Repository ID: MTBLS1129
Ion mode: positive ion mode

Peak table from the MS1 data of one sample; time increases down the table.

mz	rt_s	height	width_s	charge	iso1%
255.945	252	1.1e4	3	-	-
213.145	252	1.1e4	3	-	-
126.989	252	4.5e3	14	-	-
357.135	253	5.2e3	4	-	-
487.152	253	4.4e3	2	-	-
471.183	253	2.8e4	3	1	19
844.233	253	8.1e3	2	-	-
844.837	253	4.8e3	2	-	-
844.434	253	8.6e3	3	-	-
844.636	253	6.9e3	2	-	-
266.170	254	7.0e3	2	-	-
261.107	254	7.0e3	3	-	-
226.178	254	5.6e3	2	-	-
126.994	254	4.8e3	3	-	-
356.075	255	4.5e3	2	-	-
290.073	256	1.0e4	4	-	-
292.073	256	5.2e3	2	-	-
946.046	256	4.6e3	3	-	-
758.576	256	4.6e3	3	-	-
479.141	256	3.0e4	3	1	20
439.161	256	7.0e3	3	-	-
470.132	256	6.5e3	2	-	-
472.132	256	6.0e3	2	-	-
946.133	256	5.6e3	4	-	-
202.215	257	1.1e4	2	-	-
398.342	257	1.1e4	2	-	-
988.239	258	7.8e3	3	-	-
987.990	258	7.7e3	2	2	70
955.239	259	8.0e3	2	-	-
955.481	259	6.6e3	2	-	-
262.113	259	6.1e3	3	-	-
786.601	259	5.3e3	3	-	-
239.966	260	8.2e3	14	-	-
262.236	260	1.6e4	3	-	-
199.183	261	1.2e4	2	-	-
414.299	262	1.1e4	4	-	-
218.151	262	5.1e3	3	-	-
412.283	263	3.2e4	2	1	27
430.294	263	2.3e4	3	1	24
504.262	263	1.0e4	3	1	29
488.291	263	8.3e3	2	-	-
252.633	263	1.6e4	3	2	30
323.078	264	4.5e3	3	-	-
262.110	264	1.6e4	2	1	13
246.151	264	3.5e4	4	1	14
229.136	264	4.4e3	3	-	-
236.999	265	6.8e3	16	-	-
141.000	265	1.1e4	43	-	-
210.184	266	4.8e3	2	-	-
901.712	268	6.6e3	4	2	54
902.077	268	4.4e3	3	-	-
901.589	268	5.3e3	3	-	-
901.832	268	6.6e3	4	-	-
758.567	269	6.6e3	14	-	-
927.468	270	9.9e3	4	-	-
126.989	270	5.5e3	16	-	-
926.970	270	5.2e3	4	-	-
927.217	270	1.3e4	3	-	-
927.347	270	1.3e4	4	-	-
927.095	270	7.8e3	4	2	99
927.718	270	6.7e3	4	-	-
241.978	271	2.8e4	1	-	-
188.917	271	1.5e4	2	-	-
316.049	271	1.5e4	2	-	-
318.875	271	1.4e4	2	-	-
231.907	271	1.1e4	20	-	-
273.952	271	7.5e3	29	-	-
141.957	271	5.7e3	29	-	-
557.219	273	1.0e4	3	-	-
558.226	273	6.3e3	2	-	-
758.566	274	5.1e3	16	-	-
278.191	274	1.2e4	3	-	-
287.173	276	8.6e3	2	-	-
218.151	277	5.9e3	13	-	-
255.945	277	1.3e4	5	-	-
367.134	277	7.4e3	3	-	-
165.049	277	7.0e3	3	-	-
261.110	278	4.8e3	3	-	-
184.002	278	1.5e4	224	-	-
250.177	278	9.5e3	7	-	-
141.958	278	5.0e3	4	-	-
301.073	280	5.4e3	70	-	-
141.069	280	1.6e4	1	-	-
126.990	281	5.3e3	4	-	-
272.933	281	9.7e3	71	-	-
255.942	282	1.2e4	5	-	-
271.188	282	1.1e4	3	-	-
247.176	283	5.7e3	3	-	-
223.063	283	6.5e3	3	-	-
168.024	284	4.8e3	140	-	-
260.166	284	7.6e3	1	-	-
583.256	284	5.2e3	3	1	47
292.153	284	2.1e4	3	-	-
147.034	284	6.2e3	131	-	-
167.549	285	4.8e3	33	-	-
218.148	285	4.7e3	4	-	-
760.582	285	8.4e3	8	-	-
156.041	285	1.1e4	241	2	19
236.999	286	6.8e3	18	-	-
359.291	287	5.2e3	3	-	-
260.169	287	1.2e4	3	-	-
168.024	287	4.4e3	34	-	-
130.966	288	3.1e4	177	-	-
239.966	289	8.8e3	26	-	-
290.945	290	4.6e3	77	-	-
355.263	290	1.9e4	3	1	26
353.153	290	7.6e3	3	1	24
373.272	290	6.5e3	3	1	28
237.002	290	6.2e3	2	-	-
218.151	291	5.8e3	9	-	-
309.131	291	1.9e4	3	1	13
365.275	291	6.5e3	2	-	-
126.990	292	5.7e3	15	-	-
208.943	293	8.3e3	159	-	-
350.138	294	4.4e3	3	-	-
215.092	294	5.6e3	23	-	-
299.183	294	3.6e4	3	1	14
414.299	294	1.1e4	3	1	31
165.047	294	7.2e3	35	-	-
786.596	295	5.1e3	19	-	-
255.945	295	1.4e4	16	-	-
344.219	298	7.1e3	3	-	-
288.287	298	9.5e3	3	-	-
786.596	298	4.8e3	12	-	-
614.184	298	5.4e3	4	1	41
758.568	298	4.7e3	14	-	-
385.306	299	6.1e3	3	1	25
149.023	299	4.5e3	3	-	-
231.907	300	9.2e3	65	-	-
88.951	301	2.7e4	3	-	-
101.950	301	1.3e4	75	-	-
318.872	301	1.1e4	1	-	-
100.110	301	5.5e3	1	-	-
77.037	301	5.2e3	2	-	-
158.961	301	1.2e4	153	-	-
272.257	301	1.1e4	3	-	-
254.246	301	7.7e3	3	-	-
488.268	301	6.7e3	3	1	28
432.310	301	5.6e3	3	1	32
255.944	301	1.4e4	50	-	-
472.298	301	5.1e3	3	-	-
282.907	303	4.6e3	4	-	-
200.236	303	2.1e4	3	1	14
82.014	303	7.9e3	262	-	-
236.999	304	6.7e3	25	-	-
177.950	305	5.2e3	5	-	-
239.966	305	9.7e3	69	-	-
123.040	306	1.5e4	263	-	-
535.204	306	2.2e4	3	1	21
318.104	306	1.3e4	3	1	16
282.903	306	4.6e3	11	-	-
254.246	308	2.1e4	3	1	20
214.251	309	9.9e3	3	-	-
218.151	309	6.2e3	7	-	-
348.988	310	7.5e3	4	-	-
350.986	310	6.7e3	4	-	-
272.933	310	9.8e3	34	-	-
388.307	310	5.7e3	4	1	26
177.953	310	5.5e3	5	-	-
256.299	311	7.3e3	2	-	-
327.176	311	5.7e3	3	-	-
419.243	311	4.9e3	3	-	-
126.989	312	5.6e3	4	-	-
228.267	312	6.6e3	3	-	-
230.246	313	2.7e4	3	-	-
167.549	313	4.6e3	24	-	-
786.597	314	5.0e3	8	-	-
282.907	314	4.4e3	2	-	-
232.927	315	7.8e3	8	-	-
177.953	315	5.0e3	19	-	-
238.216	317	6.7e3	3	-	-
839.660	317	6.2e3	3	-	-
839.866	317	5.1e3	3	-	-
847.253	317	4.5e3	3	-	-
839.464	317	7.0e3	3	-	-
839.670	317	5.6e3	3	-	-
839.271	317	5.5e3	3	-	-
126.989	317	6.3e3	4	-	-
280.263	319	2.8e4	3	1	16
174.127	319	2.3e4	3	1	14
218.151	319	5.9e3	5	-	-
298.272	319	4.9e3	3	-	-
324.235	320	1.6e4	3	1	22
168.029	321	6.8e3	5	-	-
301.130	321	6.0e3	2	-	-
256.954	321	4.4e3	22	-	-
282.903	321	4.4e3	4	-	-
453.175	322	4.5e3	2	-	-
786.598	323	5.3e3	12	-	-
272.936	323	9.6e3	3	-	-
218.151	323	5.5e3	7	-	-
758.564	323	4.9e3	19	-	-
760.582	323	8.8e3	38	1	44
286.272	323	6.6e3	3	-	-
358.292	324	1.3e4	3	1	21
272.933	324	9.4e3	6	-	-
437.194	324	2.5e4	3	1	21
453.165	324	8.5e3	3	1	24
415.211	324	8.5e3	3	1	23
232.927	325	7.7e3	3	-	-
